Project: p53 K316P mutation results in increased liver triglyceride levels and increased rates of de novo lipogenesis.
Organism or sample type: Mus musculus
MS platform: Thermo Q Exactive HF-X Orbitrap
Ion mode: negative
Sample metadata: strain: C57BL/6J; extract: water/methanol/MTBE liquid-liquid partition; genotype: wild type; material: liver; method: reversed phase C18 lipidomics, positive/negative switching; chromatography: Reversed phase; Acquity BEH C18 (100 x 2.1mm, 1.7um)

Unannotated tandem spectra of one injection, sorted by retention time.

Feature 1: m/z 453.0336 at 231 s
Masse 63.9709 Int. 12
Masse 74.0885 Int. 12
Masse 96.8829 Int. 11
Masse 119.0942 Int. 12
Masse 143.0112 Int. 29
Masse 213.0146 Int. 47
Masse 255.2336 Int. 72
Masse 392.9775 Int. 15
Masse 453.0353 Int. 100

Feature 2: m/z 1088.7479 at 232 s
Masse 130.1065 Int. 15
Masse 155.0824 Int. 31
Masse 197.1291 Int. 28
Masse 203.1027 Int. 17
Masse 215.0229 Int. 42
Masse 215.0490 Int. 100
Masse 256.2014 Int. 21
Masse 1062.9585 Int. 20

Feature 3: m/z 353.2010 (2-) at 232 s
Masse 55.5093 Int. 4
Masse 60.7413 Int. 7
Masse 88.4013 Int. 5
Masse 96.9590 Int. 37
Masse 104.4255 Int. 4
Masse 144.0822 Int. 4
Masse 181.5065 Int. 6
Masse 216.4909 Int. 21
Masse 266.9882 Int. 6
Masse 296.8731 Int. 5
Masse 349.4025 Int. 5
Masse 353.2005 Int. 100

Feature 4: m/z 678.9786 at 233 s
Masse 59.9241 Int. 18
Masse 60.9863 Int. 35
Masse 60.9895 Int. 16
Masse 166.9923 Int. 100
Masse 389.4579 Int. 16

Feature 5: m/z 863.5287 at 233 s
Masse 60.9855 Int. 83
Masse 119.0096 Int. 36
Masse 213.0136 Int. 100
Masse 328.2789 Int. 35

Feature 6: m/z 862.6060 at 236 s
Masse 60.9892 Int. 92
Masse 68.9313 Int. 59
Masse 138.0077 Int. 47
Masse 213.0141 Int. 100
Masse 233.8391 Int. 49

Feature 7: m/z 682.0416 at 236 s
Masse 61.0827 Int. 40
Masse 143.1601 Int. 40
Masse 152.8303 Int. 42
Masse 213.0132 Int. 60
Masse 218.8553 Int. 82
Masse 411.3719 Int. 39
Masse 453.0327 Int. 100
Masse 682.0449 Int. 53

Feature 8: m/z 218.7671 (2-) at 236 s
Masse 57.0093 Int. 20
Masse 60.9869 Int. 23
Masse 60.9898 Int. 31
Masse 71.6321 Int. 19
Masse 98.6097 Int. 21
Masse 132.9893 Int. 38
Masse 154.9918 Int. 21
Masse 170.9860 Int. 50
Masse 178.9924 Int. 100
Masse 190.9896 Int. 27
Masse 198.9811 Int. 80
Masse 198.9989 Int. 78
Masse 199.0398 Int. 23

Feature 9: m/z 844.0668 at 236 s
Masse 60.9853 Int. 100
Masse 146.8374 Int. 52
Masse 155.9124 Int. 46
Masse 192.1642 Int. 52
Masse 400.0432 Int. 46
Masse 587.7834 Int. 49
Masse 666.1475 Int. 53

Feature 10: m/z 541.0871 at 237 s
Masse 60.9035 Int. 26
Masse 95.0296 Int. 16
Masse 213.0144 Int. 77
Masse 215.0773 Int. 85
Masse 215.1028 Int. 24
Masse 255.2332 Int. 28
Masse 280.8946 Int. 13
Masse 302.1958 Int. 19
Masse 497.0954 Int. 100

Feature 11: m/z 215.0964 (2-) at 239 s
Masse 60.8136 Int. 19
Masse 60.8167 Int. 35
Masse 112.9851 Int. 25
Masse 116.9950 Int. 17
Masse 122.8933 Int. 72
Masse 125.8724 Int. 69
Masse 128.9950 Int. 35
Masse 151.1013 Int. 17
Masse 166.9922 Int. 70
Masse 185.0480 Int. 17
Masse 186.8973 Int. 42
Masse 186.9987 Int. 18
Masse 194.9875 Int. 100
Masse 195.0058 Int. 26

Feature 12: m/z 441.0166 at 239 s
Masse 50.9310 Int. 6
Masse 96.9593 Int. 11
Masse 139.8456 Int. 7
Masse 237.2128 Int. 6
Masse 344.0921 Int. 8
Masse 432.4178 Int. 7
Masse 441.0168 Int. 100

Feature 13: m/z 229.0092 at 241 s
Masse 229.0091 Int. 100

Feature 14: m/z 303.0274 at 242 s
Masse 77.0034 Int. 12
Masse 131.0987 Int. 11
Masse 133.0958 Int. 11
Masse 154.1381 Int. 12
Masse 205.0145 Int. 12
Masse 216.9888 Int. 29
Masse 217.1603 Int. 35
Masse 254.9868 Int. 14
Masse 257.0215 Int. 100
Masse 262.9926 Int. 16
Masse 282.9781 Int. 25

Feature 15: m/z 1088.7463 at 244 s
Masse 91.1270 Int. 12
Masse 97.1108 Int. 14
Masse 141.9479 Int. 11
Masse 143.1180 Int. 22
Masse 155.0815 Int. 18
Masse 197.1288 Int. 26
Masse 215.0387 Int. 100
Masse 225.1581 Int. 12
Masse 256.2033 Int. 19
Masse 434.8170 Int. 13
Masse 601.6558 Int. 13
Masse 635.4241 Int. 13
Masse 715.2872 Int. 13
Masse 930.5449 Int. 12

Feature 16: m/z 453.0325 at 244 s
Masse 143.0103 Int. 30
Masse 213.0145 Int. 51
Masse 239.0102 Int. 17
Masse 255.2317 Int. 15
Masse 453.0343 Int. 100

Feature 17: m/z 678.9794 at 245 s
Masse 63.9699 Int. 25
Masse 71.9380 Int. 34
Masse 166.9919 Int. 100
Masse 302.1946 Int. 34
Masse 322.8678 Int. 25
Masse 678.9882 Int. 28

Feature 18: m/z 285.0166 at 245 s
Masse 216.9893 Int. 18
Masse 244.9844 Int. 24
Masse 257.0219 Int. 100
Masse 264.9876 Int. 39

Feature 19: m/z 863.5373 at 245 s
Masse 79.0980 Int. 24
Masse 173.1801 Int. 32
Masse 213.0129 Int. 100
Masse 357.6838 Int. 29
Masse 544.6133 Int. 34

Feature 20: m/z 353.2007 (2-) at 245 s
Masse 55.7555 Int. 5
Masse 60.7428 Int. 7
Masse 89.7124 Int. 4
Masse 96.9530 Int. 5
Masse 96.9589 Int. 29
Masse 100.8530 Int. 4
Masse 164.8497 Int. 4
Masse 211.9941 Int. 4
Masse 216.5047 Int. 14
Masse 266.9833 Int. 6
Masse 344.7709 Int. 4
Masse 353.2003 Int. 100

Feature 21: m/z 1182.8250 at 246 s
Masse 121.8755 Int. 36
Masse 226.1855 Int. 38
Masse 434.1806 Int. 39
Masse 987.6960 Int. 53
Masse 1182.8175 Int. 100

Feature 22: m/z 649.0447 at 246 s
Masse 55.0191 Int. 19
Masse 60.9862 Int. 35
Masse 161.0968 Int. 15
Masse 230.8969 Int. 21
Masse 373.3136 Int. 21
Masse 435.0242 Int. 30
Masse 563.8852 Int. 17
Masse 649.0461 Int. 100

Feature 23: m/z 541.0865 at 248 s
Masse 60.9875 Int. 14
Masse 60.9904 Int. 21
Masse 210.2088 Int. 13
Masse 213.0148 Int. 72
Masse 255.2334 Int. 18
Masse 302.2349 Int. 18
Masse 460.2301 Int. 15
Masse 497.0952 Int. 100

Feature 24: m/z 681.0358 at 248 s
Masse 60.9843 Int. 76
Masse 60.9873 Int. 70
Masse 373.3467 Int. 45
Masse 429.4121 Int. 54
Masse 508.0834 Int. 45
Masse 540.4441 Int. 47
Masse 681.0309 Int. 100

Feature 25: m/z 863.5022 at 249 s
Masse 60.9867 Int. 100
Masse 82.8880 Int. 38
Masse 98.9236 Int. 38
Masse 183.8372 Int. 46
Masse 213.0141 Int. 83
Masse 233.2351 Int. 39
Masse 545.3970 Int. 45

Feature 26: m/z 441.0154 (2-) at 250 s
Masse 60.8147 Int. 11
Masse 67.6597 Int. 6
Masse 96.9590 Int. 10
Masse 145.5135 Int. 7
Masse 172.7798 Int. 6
Masse 215.6797 Int. 32
Masse 232.9710 Int. 6
Masse 441.0159 Int. 100

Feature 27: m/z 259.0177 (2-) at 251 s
Masse 60.6690 Int. 1
Masse 143.0108 Int. 9
Masse 163.0170 Int. 2
Masse 190.9920 Int. 1
Masse 192.9893 Int. 2
Masse 211.0161 Int. 2
Masse 213.0144 Int. 27
Masse 213.0376 Int. 1
Masse 217.9469 Int. 2
Masse 217.9685 Int. 2
Masse 218.9873 Int. 1
Masse 239.0139 Int. 6
Masse 257.0060 Int. 2
Masse 259.0177 Int. 100

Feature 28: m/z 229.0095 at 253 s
Masse 229.0094 Int. 100

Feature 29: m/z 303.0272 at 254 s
Masse 51.9717 Int. 10
Masse 77.0848 Int. 12
Masse 79.9564 Int. 19
Masse 198.9981 Int. 11
Masse 216.9892 Int. 27
Masse 217.1406 Int. 33
Masse 254.9846 Int. 18
Masse 257.0216 Int. 100
Masse 262.9911 Int. 26
Masse 282.9816 Int. 26

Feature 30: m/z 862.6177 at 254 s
Masse 75.0042 Int. 48
Masse 84.9473 Int. 46
Masse 213.0139 Int. 100
Masse 328.9697 Int. 48
Masse 436.7802 Int. 55

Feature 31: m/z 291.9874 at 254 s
Masse 51.9468 Int. 3
Masse 115.0386 Int. 3
Masse 228.0251 Int. 100
Masse 264.8751 Int. 3
Masse 291.9874 Int. 96

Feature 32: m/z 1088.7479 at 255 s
Masse 101.0707 Int. 37
Masse 101.8987 Int. 35
Masse 120.1376 Int. 31
Masse 140.9814 Int. 32
Masse 143.1180 Int. 60
Masse 155.0815 Int. 56
Masse 169.0963 Int. 36
Masse 183.1116 Int. 37
Masse 197.1291 Int. 100
Masse 340.2770 Int. 38
Masse 508.3483 Int. 56
Masse 893.6117 Int. 39
Masse 1018.2376 Int. 38
Masse 1088.7502 Int. 73

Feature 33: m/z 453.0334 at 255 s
Masse 60.9324 Int. 22
Masse 121.0592 Int. 10
Masse 125.8721 Int. 11
Masse 126.8800 Int. 17
Masse 129.9400 Int. 11
Masse 143.0105 Int. 28
Masse 200.2431 Int. 10
Masse 213.0141 Int. 60
Masse 214.9703 Int. 36
Masse 214.9972 Int. 47
Masse 346.2141 Int. 10
Masse 453.0382 Int. 100

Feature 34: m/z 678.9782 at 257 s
Masse 60.9874 Int. 44
Masse 97.8622 Int. 22
Masse 166.9922 Int. 100
Masse 440.1619 Int. 23

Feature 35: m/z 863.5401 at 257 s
Masse 213.0138 Int. 100
Masse 262.1694 Int. 54
Masse 538.1585 Int. 48

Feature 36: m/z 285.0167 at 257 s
Masse 216.9893 Int. 19
Masse 244.9829 Int. 14
Masse 257.0210 Int. 100
Masse 264.9883 Int. 27

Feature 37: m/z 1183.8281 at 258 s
Masse 135.1742 Int. 66
Masse 222.2635 Int. 70
Masse 294.8944 Int. 69
Masse 296.9427 Int. 61
Masse 303.3627 Int. 73
Masse 485.1688 Int. 65
Masse 571.1896 Int. 84
Masse 636.0835 Int. 71
Masse 1119.4692 Int. 68
Masse 1183.8242 Int. 100

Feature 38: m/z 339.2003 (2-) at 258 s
Masse 51.4826 Int. 2
Masse 60.7433 Int. 3
Masse 60.7462 Int. 2
Masse 84.2212 Int. 2
Masse 84.9206 Int. 2
Masse 183.0120 Int. 9
Masse 216.5068 Int. 9
Masse 258.8150 Int. 2
Masse 259.6488 Int. 2
Masse 278.9854 Int. 3
Masse 298.9951 Int. 3
Masse 307.7044 Int. 2
Masse 318.9810 Int. 3
Masse 339.1999 Int. 100

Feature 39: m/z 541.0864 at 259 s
Masse 58.0424 Int. 11
Masse 60.9020 Int. 21
Masse 60.9051 Int. 15
Masse 185.1818 Int. 14
Masse 213.0135 Int. 61
Masse 215.0836 Int. 100
Masse 255.2322 Int. 13
Masse 452.8964 Int. 14
Masse 497.0961 Int. 81

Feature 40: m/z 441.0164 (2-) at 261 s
Masse 50.0133 Int. 6
Masse 60.9858 Int. 5
Masse 60.9891 Int. 10
Masse 96.9589 Int. 8
Masse 215.6551 Int. 10
Masse 215.6958 Int. 9
Masse 223.0003 Int. 6
Masse 441.0163 Int. 100

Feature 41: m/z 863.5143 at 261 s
Masse 60.9861 Int. 91
Masse 66.9224 Int. 34
Masse 93.9511 Int. 39
Masse 158.9384 Int. 32
Masse 213.0133 Int. 100
Masse 302.1919 Int. 74
Masse 358.8817 Int. 42
Masse 390.2863 Int. 41
Masse 416.6796 Int. 44
Masse 428.0364 Int. 46
Masse 438.2203 Int. 38
Masse 762.4374 Int. 46

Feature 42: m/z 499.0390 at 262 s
Masse 111.9480 Int. 16
Masse 213.0145 Int. 18
Masse 260.0634 Int. 15
Masse 316.2925 Int. 18
Masse 407.0499 Int. 16
Masse 433.3382 Int. 17
Masse 453.0340 Int. 100
Masse 486.3412 Int. 18

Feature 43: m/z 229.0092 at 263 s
Masse 229.0090 Int. 100

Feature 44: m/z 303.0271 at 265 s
Masse 61.9479 Int. 9
Masse 79.9558 Int. 13
Masse 214.9912 Int. 12
Masse 216.9895 Int. 22
Masse 217.1412 Int. 22
Masse 217.1678 Int. 23
Masse 254.9866 Int. 15
Masse 257.0218 Int. 100
Masse 262.9933 Int. 16
Masse 273.7355 Int. 10
Masse 282.9756 Int. 48

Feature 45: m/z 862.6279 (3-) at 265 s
Masse 649.0515 Int. 100
Masse 1512.4543 Int. 100

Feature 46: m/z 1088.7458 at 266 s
Masse 143.1181 Int. 62
Masse 155.0822 Int. 84
Masse 186.1243 Int. 51
Masse 197.1296 Int. 100
Masse 256.2014 Int. 61
Masse 299.2092 Int. 58
Masse 369.2903 Int. 43
Masse 604.8868 Int. 44
Masse 661.9949 Int. 51
Masse 757.2646 Int. 43
Masse 860.0055 Int. 42
Masse 893.6176 Int. 47
Masse 911.3050 Int. 47
Masse 1088.7461 Int. 64

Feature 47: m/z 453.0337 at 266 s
Masse 58.9031 Int. 8
Masse 93.0963 Int. 8
Masse 126.8802 Int. 11
Masse 128.9607 Int. 8
Masse 143.0105 Int. 14
Masse 162.8722 Int. 9
Masse 169.9803 Int. 9
Masse 172.8448 Int. 11
Masse 213.0137 Int. 45
Masse 243.7684 Int. 9
Masse 292.8707 Int. 8
Masse 302.2384 Int. 9
Masse 412.9810 Int. 10
Masse 453.0336 Int. 100

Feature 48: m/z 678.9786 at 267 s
Masse 60.9334 Int. 24
Masse 73.9972 Int. 15
Masse 137.9222 Int. 11
Masse 166.9922 Int. 62
Masse 214.9850 Int. 100
Masse 248.9785 Int. 12
Masse 302.1950 Int. 15

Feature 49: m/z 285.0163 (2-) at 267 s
Masse 55.1011 Int. 7
Masse 57.8150 Int. 7
Masse 60.6964 Int. 15
Masse 89.7290 Int. 8
Masse 94.8727 Int. 7
Masse 178.9918 Int. 12
Masse 216.9884 Int. 16
Masse 217.3259 Int. 24
Masse 244.9835 Int. 29
Masse 257.0217 Int. 100
Masse 264.9896 Int. 31

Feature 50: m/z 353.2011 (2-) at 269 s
Masse 60.7420 Int. 8
Masse 65.8831 Int. 3
Masse 78.9665 Int. 3
Masse 96.9590 Int. 40
Masse 166.7274 Int. 3
Masse 216.5068 Int. 11
Masse 227.0831 Int. 4
Masse 264.9862 Int. 4
Masse 266.9859 Int. 8
Masse 292.9823 Int. 5
Masse 332.9830 Int. 4
Masse 353.2008 Int. 100
Masse 376.6522 Int. 3

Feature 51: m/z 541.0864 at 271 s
Masse 60.9036 Int. 25
Masse 125.8722 Int. 14
Masse 213.0137 Int. 94
Masse 215.0750 Int. 55
Masse 215.1015 Int. 51
Masse 397.9478 Int. 14
Masse 404.2497 Int. 16
Masse 485.9165 Int. 16
Masse 497.0959 Int. 100
Masse 536.1891 Int. 15

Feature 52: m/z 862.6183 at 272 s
Masse 81.9625 Int. 81
Masse 190.7841 Int. 79
Masse 302.2317 Int. 100
Masse 501.3610 Int. 84
Masse 588.7454 Int. 78

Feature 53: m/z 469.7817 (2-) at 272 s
Masse 60.8387 Int. 31
Masse 60.9889 Int. 56
Masse 61.1482 Int. 38
Masse 96.9589 Int. 59
Masse 159.1867 Int. 39
Masse 178.6171 Int. 39
Masse 215.4401 Int. 36
Masse 215.4783 Int. 100
Masse 287.9860 Int. 38
Masse 302.1928 Int. 80
Masse 391.3558 Int. 36

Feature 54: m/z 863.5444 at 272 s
Masse 104.1365 Int. 21
Masse 136.0814 Int. 22
Masse 213.0128 Int. 36
Masse 216.0477 Int. 100
Masse 669.3694 Int. 25

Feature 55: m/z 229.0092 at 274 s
Masse 229.0091 Int. 100

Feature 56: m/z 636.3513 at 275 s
Masse 60.9749 Int. 19
Masse 112.9845 Int. 23
Masse 214.8606 Int. 100
Masse 374.8297 Int. 13

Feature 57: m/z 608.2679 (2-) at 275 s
Masse 60.7110 Int. 19
Masse 78.9579 Int. 100
Masse 168.0428 Int. 11
Masse 173.6793 Int. 9
Masse 192.1992 Int. 8
Masse 199.8896 Int. 8
Masse 210.0531 Int. 19
Masse 217.0448 Int. 35
Masse 224.0689 Int. 35
Masse 245.0103 Int. 8
Masse 283.2649 Int. 21
Masse 564.2724 Int. 27
Masse 589.4545 Int. 8
Masse 597.9194 Int. 9

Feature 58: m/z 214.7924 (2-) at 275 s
Masse 57.2710 Int. 21
Masse 60.2972 Int. 18
Masse 60.6353 Int. 24
Masse 96.9588 Int. 41
Masse 99.9224 Int. 18
Masse 116.9943 Int. 25
Masse 127.3157 Int. 19
Masse 128.9944 Int. 39
Masse 153.1279 Int. 25
Masse 166.9924 Int. 86
Masse 194.9866 Int. 100
Masse 195.0054 Int. 32
Masse 197.1177 Int. 42
Masse 218.9491 Int. 35

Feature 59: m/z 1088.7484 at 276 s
Masse 143.1185 Int. 40
Masse 155.0822 Int. 42
Masse 186.1238 Int. 35
Masse 197.1296 Int. 100
Masse 217.1654 Int. 86
Masse 319.6887 Int. 23
Masse 543.0414 Int. 23
Masse 778.9879 Int. 22
Masse 893.6156 Int. 24
Masse 1025.1608 Int. 24

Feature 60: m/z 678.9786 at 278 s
Masse 70.9623 Int. 16
Masse 98.8711 Int. 16
Masse 118.0442 Int. 16
Masse 166.9919 Int. 100
Masse 314.9853 Int. 18

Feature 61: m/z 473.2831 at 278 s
Masse 53.9758 Int. 3
Masse 59.0071 Int. 3
Masse 95.0796 Int. 3
Masse 205.1582 Int. 3
Masse 215.7931 Int. 6
Masse 215.8185 Int. 15
Masse 473.2828 Int. 100

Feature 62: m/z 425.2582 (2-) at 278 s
Masse 60.8012 Int. 8
Masse 67.8269 Int. 6
Masse 72.7671 Int. 5
Masse 93.3426 Int. 5
Masse 96.9590 Int. 38
Masse 215.7825 Int. 10
Masse 215.8076 Int. 30
Masse 216.0686 Int. 5
Masse 242.3595 Int. 6
Masse 314.3961 Int. 6
Masse 425.2584 Int. 100

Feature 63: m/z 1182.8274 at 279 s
Masse 155.0825 Int. 71
Masse 157.0912 Int. 44
Masse 197.1294 Int. 55
Masse 209.9517 Int. 52
Masse 225.1681 Int. 52
Masse 302.1874 Int. 100
Masse 330.9730 Int. 53
Masse 466.5228 Int. 60
Masse 552.4420 Int. 56
Masse 564.1616 Int. 55
Masse 624.8399 Int. 52
Masse 851.2035 Int. 66

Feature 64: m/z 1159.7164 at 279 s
Masse 112.9844 Int. 100
Masse 144.8326 Int. 75
Masse 183.0744 Int. 80
Masse 224.2435 Int. 68
Masse 297.9612 Int. 74
Masse 760.5210 Int. 77
Masse 1133.5267 Int. 87
Masse 1146.1997 Int. 80

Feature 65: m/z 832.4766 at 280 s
Masse 60.9856 Int. 100
Masse 131.1323 Int. 47
Masse 362.1739 Int. 97
Masse 703.3836 Int. 57
Masse 768.6887 Int. 67

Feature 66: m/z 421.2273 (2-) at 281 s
Masse 58.0610 Int. 3
Masse 60.2504 Int. 4
Masse 60.6854 Int. 3
Masse 80.9640 Int. 100
Masse 126.5101 Int. 3
Masse 159.2958 Int. 3
Masse 217.5439 Int. 12
Masse 421.2257 Int. 12

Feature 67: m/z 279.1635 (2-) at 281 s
Masse 60.9958 Int. 2
Masse 96.9590 Int. 54
Masse 218.9865 Int. 2
Masse 238.9931 Int. 5
Masse 279.1631 Int. 100

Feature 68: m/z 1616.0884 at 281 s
Masse 133.9720 Int. 17
Masse 159.8807 Int. 16
Masse 283.2634 Int. 100
Masse 284.2668 Int. 32
Masse 309.3118 Int. 15
Masse 369.4414 Int. 15
Masse 444.7437 Int. 19
Masse 508.3414 Int. 47
Masse 509.3426 Int. 17
Masse 758.2186 Int. 20
Masse 1057.7236 Int. 17

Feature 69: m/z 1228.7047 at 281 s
Masse 112.9848 Int. 100
Masse 706.6917 Int. 81
Masse 718.6210 Int. 79
Masse 931.2463 Int. 84

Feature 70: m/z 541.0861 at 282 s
Masse 60.9867 Int. 12
Masse 60.9897 Int. 14
Masse 213.0145 Int. 48
Masse 316.0326 Int. 9
Masse 396.7521 Int. 10
Masse 440.9964 Int. 9
Masse 497.0955 Int. 100

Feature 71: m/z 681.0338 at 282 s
Masse 61.0681 Int. 50
Masse 94.9314 Int. 51
Masse 124.0661 Int. 50
Masse 171.1063 Int. 52
Masse 213.0138 Int. 62
Masse 218.9373 Int. 91
Masse 218.9576 Int. 100
Masse 273.0402 Int. 55
Masse 681.0356 Int. 90

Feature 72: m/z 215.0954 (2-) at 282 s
Masse 60.6373 Int. 14
Masse 65.8159 Int. 11
Masse 66.3610 Int. 11
Masse 96.9591 Int. 18
Masse 125.8718 Int. 23
Masse 128.9953 Int. 21
Masse 158.1951 Int. 11
Masse 166.9919 Int. 48
Masse 186.9973 Int. 13
Masse 194.9870 Int. 100
Masse 195.0066 Int. 27
Masse 218.9336 Int. 14
Masse 218.9540 Int. 25
Masse 230.8648 Int. 13

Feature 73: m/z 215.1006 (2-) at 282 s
Masse 59.0127 Int. 21
Masse 60.8534 Int. 28
Masse 75.6940 Int. 15
Masse 88.5246 Int. 16
Masse 93.7400 Int. 16
Masse 96.9590 Int. 42
Masse 116.9947 Int. 19
Masse 123.7751 Int. 18
Masse 128.9951 Int. 44
Masse 153.1274 Int. 18
Masse 166.9917 Int. 57
Masse 194.9870 Int. 100
Masse 195.0052 Int. 27
Masse 197.1170 Int. 29

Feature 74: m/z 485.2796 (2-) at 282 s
Masse 50.3448 Int. 7
Masse 51.5322 Int. 8
Masse 55.5258 Int. 7
Masse 57.4364 Int. 7
Masse 59.0131 Int. 7
Masse 60.8519 Int. 17
Masse 66.8275 Int. 7
Masse 71.3997 Int. 8
Masse 96.9588 Int. 52
Masse 114.4733 Int. 7
Masse 134.3244 Int. 7
Masse 215.3647 Int. 19
Masse 215.3898 Int. 33
Masse 485.2792 Int. 100

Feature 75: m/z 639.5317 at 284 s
Masse 52.1528 Int. 17
Masse 60.8227 Int. 29
Masse 66.1010 Int. 16
Masse 66.2811 Int. 15
Masse 75.1176 Int. 15
Masse 87.4792 Int. 13
Masse 88.1258 Int. 14
Masse 215.6288 Int. 100
Masse 397.2408 Int. 17

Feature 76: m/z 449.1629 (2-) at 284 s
Masse 56.7661 Int. 44
Masse 57.6052 Int. 39
Masse 59.9180 Int. 38
Masse 60.6396 Int. 50
Masse 85.4804 Int. 36
Masse 106.1363 Int. 42
Masse 127.4257 Int. 39
Masse 218.9202 Int. 100
Masse 246.4998 Int. 41
Masse 388.9825 Int. 62

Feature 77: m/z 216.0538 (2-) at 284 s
Masse 55.8834 Int. 58
Masse 56.4473 Int. 53
Masse 59.1285 Int. 53
Masse 60.6361 Int. 69
Masse 125.8722 Int. 62
Masse 138.9827 Int. 50
Masse 218.9046 Int. 100
Masse 218.9246 Int. 68
Masse 229.7034 Int. 51

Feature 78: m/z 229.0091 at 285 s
Masse 229.0091 Int. 100

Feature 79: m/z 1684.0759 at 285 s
Masse 154.1919 Int. 20
Masse 177.8466 Int. 19
Masse 186.4299 Int. 21
Masse 215.4012 Int. 31
Masse 215.4264 Int. 100
Masse 225.4293 Int. 24
Masse 245.1222 Int. 22
Masse 257.9973 Int. 22
Masse 283.2629 Int. 49
Masse 302.1930 Int. 41
Masse 379.2798 Int. 21
Masse 442.0676 Int. 21
Masse 534.0695 Int. 20

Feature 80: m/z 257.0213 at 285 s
Masse 82.0724 Int. 6
Masse 184.8356 Int. 6
Masse 190.9913 Int. 7
Masse 195.1749 Int. 8
Masse 213.0141 Int. 89
Masse 216.7904 Int. 21
Masse 216.8161 Int. 12
Masse 216.9886 Int. 31
Masse 228.9613 Int. 10
Masse 228.9884 Int. 11
Masse 236.9962 Int. 12
Masse 247.0761 Int. 7
Masse 257.0240 Int. 100

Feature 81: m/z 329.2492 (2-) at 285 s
Masse 59.0127 Int. 9
Masse 60.7238 Int. 14
Masse 62.8550 Int. 8
Masse 86.6524 Int. 8
Masse 115.0199 Int. 8
Masse 185.5936 Int. 9
Masse 216.7804 Int. 17
Masse 216.8050 Int. 11
Masse 251.1973 Int. 9
Masse 268.9839 Int. 13
Masse 285.2567 Int. 8
Masse 288.9898 Int. 10
Masse 308.9950 Int. 10
Masse 329.2482 Int. 100

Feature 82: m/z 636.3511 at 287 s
Masse 60.9718 Int. 28
Masse 60.9746 Int. 32
Masse 77.1116 Int. 18
Masse 112.9846 Int. 81
Masse 170.0707 Int. 19
Masse 213.1193 Int. 26
Masse 214.8485 Int. 80
Masse 214.8752 Int. 100
Masse 253.9754 Int. 21
Masse 450.5303 Int. 20
Masse 535.7098 Int. 20

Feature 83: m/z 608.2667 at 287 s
Masse 78.9579 Int. 100
Masse 90.0219 Int. 6
Masse 173.1605 Int. 5
Masse 210.0541 Int. 22
Masse 218.2673 Int. 12
Masse 219.8347 Int. 6
Masse 224.0681 Int. 35
Masse 265.9894 Int. 8
Masse 283.2639 Int. 13
Masse 314.0099 Int. 10
Masse 564.2737 Int. 24

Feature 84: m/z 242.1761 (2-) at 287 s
Masse 60.6565 Int. 2
Masse 78.9578 Int. 2
Masse 181.1593 Int. 31
Masse 194.9868 Int. 2
Masse 198.1861 Int. 3
Masse 218.2678 Int. 4
Masse 221.9393 Int. 2
Masse 222.9998 Int. 2
Masse 224.1659 Int. 7
Masse 225.1494 Int. 53
Masse 242.1760 Int. 100

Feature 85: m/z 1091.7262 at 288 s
Masse 283.2650 Int. 100
Masse 302.1867 Int. 13
Masse 311.7865 Int. 9
Masse 329.8765 Int. 9
Masse 503.1023 Int. 8
Masse 508.3414 Int. 34
Masse 666.5648 Int. 10
Masse 802.5945 Int. 9
Masse 973.9204 Int. 9

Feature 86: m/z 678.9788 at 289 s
Masse 77.1038 Int. 20
Masse 107.9572 Int. 19
Masse 160.9211 Int. 18
Masse 166.9916 Int. 100
Masse 203.8103 Int. 21
Masse 347.8862 Int. 19
Masse 400.2937 Int. 20
Masse 478.4767 Int. 26
Masse 539.9023 Int. 22

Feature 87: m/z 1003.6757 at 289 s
Masse 120.9386 Int. 18
Masse 195.9411 Int. 16
Masse 258.7944 Int. 18
Masse 283.2637 Int. 100
Masse 380.0057 Int. 22
Masse 471.3610 Int. 19
Masse 535.5258 Int. 18
Masse 966.1857 Int. 21

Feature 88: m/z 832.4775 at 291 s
Masse 60.9901 Int. 53
Masse 60.9932 Int. 47
Masse 142.0251 Int. 38
Masse 221.1554 Int. 36
Masse 302.2383 Int. 73
Masse 362.1725 Int. 100
Masse 412.1158 Int. 35
Masse 809.6531 Int. 34

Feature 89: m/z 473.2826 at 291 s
Masse 146.1690 Int. 5
Masse 146.1833 Int. 5
Masse 240.8929 Int. 5
Masse 261.8652 Int. 5
Masse 302.2334 Int. 5
Masse 473.2826 Int. 100

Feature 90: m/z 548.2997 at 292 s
Masse 60.9119 Int. 5
Masse 60.9849 Int. 5
Masse 60.9883 Int. 8
Masse 64.9563 Int. 5
Masse 78.9581 Int. 7
Masse 139.8224 Int. 5
Masse 196.0377 Int. 13
Masse 215.0471 Int. 15
Masse 215.0820 Int. 10
Masse 215.1204 Int. 5
Masse 283.2646 Int. 100
Masse 301.1565 Int. 6
Masse 402.9800 Int. 5
Masse 480.3114 Int. 17

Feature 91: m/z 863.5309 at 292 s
Masse 60.9440 Int. 28
Masse 64.0489 Int. 13
Masse 101.1025 Int. 14
Masse 213.0141 Int. 32
Masse 214.9418 Int. 100
Masse 616.0186 Int. 16
